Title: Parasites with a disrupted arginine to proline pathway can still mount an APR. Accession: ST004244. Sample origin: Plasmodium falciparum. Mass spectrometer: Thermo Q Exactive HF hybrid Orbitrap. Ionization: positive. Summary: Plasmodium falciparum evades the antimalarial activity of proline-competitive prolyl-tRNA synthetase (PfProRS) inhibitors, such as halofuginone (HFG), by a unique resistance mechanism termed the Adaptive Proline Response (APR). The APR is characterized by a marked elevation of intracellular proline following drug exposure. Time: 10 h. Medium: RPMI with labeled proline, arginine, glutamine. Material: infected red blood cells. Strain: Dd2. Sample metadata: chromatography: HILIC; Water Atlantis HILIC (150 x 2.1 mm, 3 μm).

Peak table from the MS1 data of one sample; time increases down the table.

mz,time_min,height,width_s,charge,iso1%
176.122,9.58,5.8e5,2,-,-
136.101,9.58,4.9e5,2,-,-
163.133,9.58,4.4e5,22,1,17
216.085,9.58,1.2e6,3,-,-
116.071,9.58,9.8e5,1,-,-
158.027,9.59,2.2e6,9,-,-
84.960,9.60,1.1e6,3,-,-
169.095,9.60,1.4e6,4,1,7
187.225,9.60,1.3e6,1,-,-
148.116,9.60,1.2e6,4,1,4
133.097,9.60,9.9e5,3,-,-
125.986,9.61,3.6e6,2,-,-
167.013,9.61,1.4e6,4,-,-
84.081,9.61,1.3e6,2,1,6
116.071,9.61,8.1e5,3,-,-
124.087,9.61,7.2e5,2,-,-
191.076,9.61,7.0e5,3,-,-
172.133,9.61,6.3e5,2,-,-
144.982,9.61,6.3e5,3,-,-
191.139,9.61,1.5e6,5,1,9
187.225,9.61,1.4e6,2,-,-
199.101,9.61,8.7e5,4,-,-
131.118,9.61,4.6e5,6,-,-
145.105,9.61,4.6e5,5,-,-
231.145,9.61,8.8e5,6,1,9
102.128,9.62,6.6e5,2,-,-
141.000,9.62,6.9e5,2,-,-
178.123,9.63,9.3e5,1,-,-
100.075,9.63,3.0e6,1,-,-
172.133,9.63,6.3e5,3,-,-
130.159,9.64,6.7e5,3,-,-
187.225,9.64,1.4e6,4,-,-
102.128,9.64,6.8e5,2,-,-
74.096,9.65,2.4e6,10,-,-
141.000,9.65,8.5e5,1,-,-
167.013,9.65,1.4e6,2,-,-
143.997,9.65,5.4e5,4,-,-
125.986,9.66,3.2e6,2,-,-
124.087,9.66,7.8e5,1,-,-
197.173,9.66,5.2e5,6,-,-
163.133,9.66,4.3e5,12,-,-
100.075,9.66,3.0e6,2,-,-
118.065,9.66,6.8e5,2,-,-
141.000,9.67,7.4e5,1,-,-
125.986,9.68,3.4e6,2,-,-
118.071,9.68,1.9e6,1,-,-
167.013,9.68,1.4e6,2,-,-
130.159,9.68,7.4e5,6,-,-
195.087,9.68,4.1e5,12,-,-
118.065,9.70,7.2e5,1,-,-
310.061,9.71,3.9e6,5,1,12
125.986,9.71,3.2e6,1,-,-
272.106,9.71,2.4e6,5,-,-
294.087,9.71,2.4e6,4,1,12
197.173,9.71,5.4e5,5,1,8
117.087,9.71,4.8e5,1,-,-
216.085,9.71,1.3e6,7,-,-
141.000,9.71,9.2e5,3,-,-
100.075,9.72,3.3e6,4,-,-
144.102,9.72,3.1e6,2,-,-
118.071,9.72,7.9e5,2,-,-
144.982,9.72,7.3e5,7,-,-
125.986,9.73,3.0e6,4,-,-
187.225,9.73,1.2e6,1,-,-
84.960,9.74,1.2e6,22,-,-
230.158,9.74,9.6e5,4,-,-
118.065,9.74,6.8e5,4,-,-
189.123,9.74,4.0e5,1,-,-
74.096,9.76,2.2e6,1,-,-
172.133,9.76,6.0e5,2,-,-
189.123,9.76,5.5e5,1,-,-
141.000,9.77,9.5e5,4,-,-
102.128,9.77,6.6e5,2,-,-
74.096,9.78,2.3e6,3,-,-
189.123,9.78,6.3e5,1,1,9
122.071,9.78,1.8e6,1,-,-
187.225,9.78,1.4e6,4,-,-
167.013,9.78,1.2e6,4,-,-
124.087,9.78,7.8e5,7,-,-
130.159,9.78,7.3e5,1,-,-
172.133,9.78,6.9e5,2,-,-
144.982,9.78,6.6e5,4,-,-
158.027,9.80,2.5e6,4,-,-
216.085,9.80,1.4e6,8,1,11
141.000,9.80,8.5e5,1,-,-
118.065,9.81,6.7e5,4,-,-
125.986,9.82,2.8e6,3,-,-
74.096,9.82,2.3e6,2,-,-
177.119,9.82,8.0e5,3,-,-
130.159,9.82,7.8e5,3,-,-
147.113,9.82,7.0e5,2,-,-
172.133,9.82,6.5e5,4,-,-
189.123,9.82,5.9e5,2,-,-
132.102,9.82,5.7e5,2,-,-
195.087,9.82,4.5e5,13,-,-
144.048,9.82,2.8e6,3,1,7
141.000,9.82,7.0e5,2,-,-
167.013,9.83,1.0e6,2,-,-
102.128,9.83,6.9e5,10,-,-
266.108,9.83,4.1e5,6,-,-
124.087,9.84,7.1e5,2,-,-
177.119,9.85,5.8e5,2,-,-
125.986,9.85,2.7e6,3,-,-
167.013,9.85,1.0e6,11,-,-
156.077,9.85,6.2e5,6,-,-
144.982,9.85,6.1e5,6,-,-
141.000,9.85,5.9e5,1,-,-
130.159,9.85,7.1e5,1,-,-
74.096,9.86,2.2e6,3,-,-
118.065,9.86,6.0e5,1,-,-
141.000,9.87,7.1e5,2,-,-
199.189,9.87,5.5e5,1,1,11
230.158,9.87,4.3e5,2,-,-
216.085,9.87,1.3e6,6,-,-
118.065,9.87,7.1e5,2,-,-
177.119,9.87,5.4e5,1,-,-
130.159,9.88,7.1e5,2,-,-
122.071,9.89,3.5e6,1,-,-
125.986,9.89,2.7e6,2,-,-
172.133,9.89,6.7e5,6,-,-
177.119,9.89,5.9e5,2,-,-
163.133,9.89,4.3e5,7,-,-
122.071,9.89,3.2e6,2,-,-
100.075,9.89,3.2e6,3,-,-
118.086,9.89,2.0e6,3,-,-
143.997,9.89,4.0e5,11,-,-
124.087,9.90,7.6e5,4,-,-
125.986,9.91,2.2e6,1,-,-
158.027,9.91,2.0e6,1,-,-
141.000,9.91,7.4e5,2,-,-
118.065,9.91,6.7e5,2,-,-
74.096,9.92,2.2e6,2,-,-
100.075,9.92,2.9e6,1,-,-
118.086,9.92,1.7e6,3,-,-
130.159,9.93,7.4e5,3,-,-
74.096,9.93,2.2e6,3,-,-
124.087,9.93,7.5e5,1,-,-
177.119,9.93,4.8e5,4,-,-
144.982,9.94,6.4e5,3,-,-
199.189,9.95,5.6e5,1,-,-
229.154,9.96,3.8e6,5,-,-
125.986,9.96,2.5e6,2,-,-
124.087,9.96,7.4e5,3,-,-
130.159,9.96,7.3e5,4,-,-
177.119,9.96,4.3e5,4,-,-
199.188,9.96,7.2e5,13,-,-
118.065,9.96,6.5e5,1,-,-
197.173,9.96,4.8e5,8,-,-
102.128,9.96,6.1e5,2,-,-
122.071,9.97,5.3e5,3,-,-
102.128,9.98,6.3e5,1,-,-
118.086,9.98,1.7e6,2,-,-
158.027,9.99,2.3e6,5,-,-
141.000,9.99,8.1e5,4,-,-
118.065,9.99,6.4e5,2,-,-
192.123,9.99,4.4e5,2,-,-
74.096,10.00,2.2e6,4,-,-
144.982,10.01,6.1e5,1,-,-
158.027,10.01,2.9e6,2,-,-
216.085,10.01,1.6e6,5,-,-
141.000,10.01,9.4e5,3,-,-
102.128,10.02,6.6e5,3,-,-
192.123,10.02,5.1e5,2,1,8
100.075,10.03,3.3e6,11,1,6
125.986,10.03,2.5e6,4,-,-
124.087,10.03,7.6e5,7,-,-
144.982,10.03,6.2e5,8,-,-
187.225,10.03,1.4e6,3,-,-
125.986,10.05,2.3e6,3,-,-
102.128,10.05,6.2e5,2,-,-
144.102,10.05,4.6e5,10,-,-
130.159,10.05,7.8e5,3,-,-
172.133,10.05,7.5e5,10,-,-
167.013,10.05,7.1e5,2,-,-
74.096,10.06,2.3e6,2,-,-
158.027,10.06,2.2e6,3,-,-
118.086,10.06,1.7e6,3,-,-
118.065,10.06,6.8e5,5,-,-
197.173,10.06,4.6e5,2,1,6
163.133,10.07,4.4e5,8,-,-
187.225,10.07,1.4e6,1,-,-
141.000,10.08,8.0e5,4,-,-
103.123,10.08,4.7e5,4,-,-
74.096,10.09,2.1e6,2,-,-
244.111,10.09,8.2e5,5,-,-
118.065,10.09,7.3e5,2,-,-
197.173,10.09,4.6e5,2,1,8
125.986,10.10,2.2e6,2,-,-
84.960,10.10,9.2e5,2,-,-
74.096,10.10,2.1e6,3,-,-
130.159,10.10,7.3e5,3,-,-
102.128,10.10,6.5e5,3,-,-
282.067,10.10,6.4e5,4,1,12
167.013,10.11,1.0e6,3,-,-
118.086,10.11,1.7e6,6,-,-
187.225,10.11,1.6e6,4,-,-
158.027,10.12,2.3e6,3,-,-
84.960,10.14,8.6e5,4,-,-
172.133,10.14,7.5e5,3,-,-
163.133,10.14,4.6e5,3,-,-
74.096,10.14,2.2e6,3,-,-
102.128,10.14,6.7e5,7,-,-
144.982,10.15,5.8e5,2,-,-
74.096,10.15,2.0e6,1,-,-
197.173,10.15,4.5e5,3,-,-
158.027,10.16,2.2e6,2,-,-
187.225,10.17,1.3e6,1,-,-
199.189,10.17,6.6e5,1,1,7
158.027,10.18,2.6e6,1,-,-
74.096,10.18,1.8e6,1,-,-
141.000,10.18,8.8e5,2,-,-
125.986,10.19,2.2e6,4,-,-
118.086,10.19,1.6e6,3,-,-
124.087,10.19,6.9e5,3,-,-
118.065,10.19,6.7e5,2,-,-
167.013,10.21,8.3e5,3,-,-
172.133,10.21,6.8e5,4,-,-
144.982,10.21,6.0e5,3,-,-
84.960,10.21,8.7e5,3,-,-
118.065,10.21,6.8e5,2,-,-
141.000,10.22,9.0e5,3,-,-
144.982,10.23,4.8e5,2,-,-
163.133,10.23,4.3e5,3,-,-
158.027,10.23,2.5e6,3,-,-
130.159,10.24,7.3e5,6,-,-
167.013,10.24,7.8e5,3,-,-
163.133,10.24,4.3e5,3,-,-
74.096,10.25,2.1e6,2,-,-
158.027,10.25,2.0e6,1,-,-
141.000,10.25,8.1e5,2,-,-
125.986,10.26,2.1e6,3,-,-
158.027,10.27,2.1e6,1,-,-
144.982,10.28,5.4e5,1,-,-
74.096,10.28,2.0e6,2,-,-
158.027,10.29,2.2e6,5,-,-
141.000,10.29,7.8e5,6,-,-
74.096,10.30,2.0e6,1,-,-
100.075,10.30,3.2e6,2,-,-
125.986,10.30,2.0e6,2,-,-
118.065,10.30,7.2e5,2,-,-
172.133,10.30,6.5e5,1,-,-
144.982,10.30,5.5e5,4,-,-
231.170,10.30,4.0e5,5,1,11
162.112,10.31,1.0e6,1,-,-
124.087,10.31,7.0e5,5,-,-
102.128,10.31,6.4e5,6,-,-
197.173,10.31,4.9e5,4,-,-
118.086,10.31,1.5e6,3,-,-
130.159,10.32,7.5e5,3,-,-
100.075,10.32,3.3e6,2,-,-
74.096,10.32,2.0e6,4,-,-
163.133,10.33,4.5e5,4,-,-
162.112,10.35,2.1e6,3,1,6
84.960,10.35,8.5e5,6,-,-
130.159,10.35,7.3e5,2,-,-
124.087,10.35,6.4e5,2,-,-
187.225,10.35,1.5e6,7,-,-
215.139,10.35,6.2e5,3,1,13
100.075,10.36,3.0e6,1,-,-
144.982,10.36,5.5e5,2,-,-
100.075,10.37,3.3e6,1,-,-
118.086,10.37,1.5e6,2,-,-
172.133,10.37,7.1e5,2,-,-
125.986,10.37,2.0e6,3,-,-
158.027,10.38,2.3e6,1,-,-
187.225,10.38,1.4e6,2,-,-
167.013,10.38,7.1e5,3,-,-
124.087,10.38,6.3e5,1,-,-
102.128,10.39,6.2e5,3,-,-
130.159,10.39,7.3e5,3,-,-
124.087,10.40,6.9e5,1,-,-
125.986,10.41,1.9e6,3,-,-
118.086,10.41,1.5e6,2,-,-
167.013,10.41,8.9e5,5,-,-
163.133,10.41,4.4e5,4,-,-
144.982,10.41,5.1e5,4,-,-
162.112,10.41,4.8e5,2,-,-
158.027,10.42,2.8e6,3,-,-
141.000,10.42,8.8e5,2,-,-
100.075,10.42,3.2e6,4,-,-
124.087,10.42,6.2e5,2,-,-
172.133,10.43,6.8e5,1,-,-
102.128,10.43,5.9e5,2,-,-
198.124,10.44,8.0e5,1,-,-
172.133,10.45,6.8e5,2,-,-
118.086,10.45,1.4e6,2,-,-
125.986,10.45,1.9e6,2,-,-
141.000,10.45,7.7e5,1,-,-
124.087,10.46,6.5e5,1,-,-
100.075,10.46,3.2e6,4,-,-
102.128,10.46,6.0e5,2,-,-
141.000,10.48,8.9e5,2,-,-
84.960,10.48,8.3e5,1,-,-
199.189,10.48,6.0e5,1,-,-
118.065,10.48,6.9e5,5,-,-
167.013,10.49,7.0e5,3,-,-
84.960,10.49,7.7e5,1,-,-
124.087,10.49,6.2e5,2,-,-
197.173,10.49,4.8e5,1,-,-
125.986,10.49,2.0e6,2,1,4
130.159,10.49,7.6e5,7,-,-
172.133,10.49,7.5e5,3,-,-
220.105,10.50,2.6e6,4,1,9
74.096,10.50,2.1e6,3,-,-
154.134,10.50,1.6e6,3,1,9
113.107,10.50,7.4e5,2,-,-
163.133,10.50,4.6e5,6,-,-
417.221,10.50,4.0e5,3,1,21
124.087,10.50,6.5e5,2,-,-
158.027,10.52,2.6e6,2,-,-
199.127,10.52,1.2e6,1,1,7
187.225,10.52,1.1e6,1,-,-
141.000,10.52,8.9e5,2,-,-
130.159,10.53,7.4e5,2,-,-
167.013,10.53,7.1e5,2,-,-
113.107,10.53,9.4e5,4,1,7
84.960,10.53,7.9e5,5,-,-
124.087,10.53,6.9e5,2,-,-
172.133,10.54,7.6e5,5,-,-
158.027,10.55,2.4e6,1,-,-
74.096,10.56,1.9e6,2,-,-
187.225,10.56,1.4e6,1,-,-
197.173,10.56,4.4e5,4,-,-
158.027,10.56,2.2e6,1,-,-
104.107,10.57,1.5e6,2,-,-
141.000,10.58,8.1e5,2,-,-
118.065,10.58,7.0e5,4,-,-
231.116,10.58,6.9e5,75,-,-
104.107,10.59,3.2e6,1,-,-
125.986,10.59,2.0e6,5,-,-
118.086,10.59,1.5e6,10,-,-
167.013,10.59,7.4e5,3,-,-
197.173,10.59,4.5e5,3,1,9
104.107,10.60,3.6e6,1,-,-
158.027,10.60,2.3e6,2,-,-
74.096,10.60,2.0e6,2,-,-
100.075,10.60,3.3e6,4,-,-
84.960,10.61,7.9e5,7,-,-
102.128,10.61,6.1e5,2,-,-
167.013,10.62,7.4e5,1,-,-
74.096,10.63,2.0e6,2,-,-
537.194,10.63,1.0e6,2,1,20
130.159,10.63,7.8e5,2,-,-
124.087,10.63,6.7e5,6,-,-
167.013,10.63,6.6e5,2,-,-
102.128,10.63,6.1e5,2,-,-
196.169,10.63,3.7e6,43,-,-
144.982,10.63,4.5e5,2,-,-
158.027,10.64,2.5e6,3,1,8
216.085,10.64,1.5e6,38,-,-
74.096,10.66,1.9e6,4,-,-
100.075,10.66,3.0e6,1,-,-
220.105,10.66,6.3e5,2,-,-
102.128,10.66,6.2e5,3,-,-
196.169,10.67,3.6e6,1,-,-
199.188,10.68,6.0e5,2,1,8
100.075,10.68,3.2e6,3,-,-
216.085,10.68,1.3e6,1,-,-
118.065,10.68,6.9e5,7,-,-
125.986,10.69,1.8e6,3,-,-
172.133,10.69,8.2e5,3,-,-
130.159,10.69,7.6e5,3,-,-
144.982,10.69,4.7e5,5,-,-
187.225,10.70,1.5e6,2,-,-
242.158,10.70,8.6e5,3,-,-
158.027,10.71,2.9e6,7,-,-
216.085,10.71,1.5e6,6,-,-
141.000,10.72,8.1e5,1,-,-
102.128,10.73,6.1e5,5,-,-
74.096,10.73,1.9e6,6,-,-
125.986,10.73,1.8e6,2,-,-
194.115,10.73,4.4e5,15,-,-
130.159,10.74,7.5e5,2,-,-
141.000,10.74,7.1e5,1,-,-
141.000,10.76,7.9e5,2,-,-
100.075,10.77,3.2e6,3,-,-
118.086,10.77,1.3e6,3,-,-
130.159,10.77,7.7e5,2,-,-
124.087,10.77,6.8e5,8,-,-
163.133,10.77,4.8e5,17,-,-
196.169,10.77,3.7e6,6,1,13
125.986,10.77,1.8e6,1,-,-
167.013,10.77,7.7e5,6,-,-
100.075,10.79,3.0e6,2,-,-
74.096,10.79,1.9e6,7,-,-
118.065,10.79,7.0e5,2,-,-
141.000,10.80,8.3e5,2,-,-
158.027,10.80,2.5e6,2,-,-
100.076,10.81,3.2e6,1,-,-
144.982,10.81,4.3e5,3,-,-
141.000,10.82,9.2e5,2,-,-
125.986,10.82,1.7e6,1,-,-
258.109,10.82,1.4e6,7,-,-
130.159,10.82,7.3e5,2,-,-
196.169,10.83,3.6e6,11,-,-
102.128,10.83,6.2e5,6,-,-
124.087,10.83,5.3e5,3,-,-
194.115,10.83,4.4e5,4,-,-
100.075,10.83,3.3e6,6,-,-
125.986,10.83,1.7e6,2,-,-
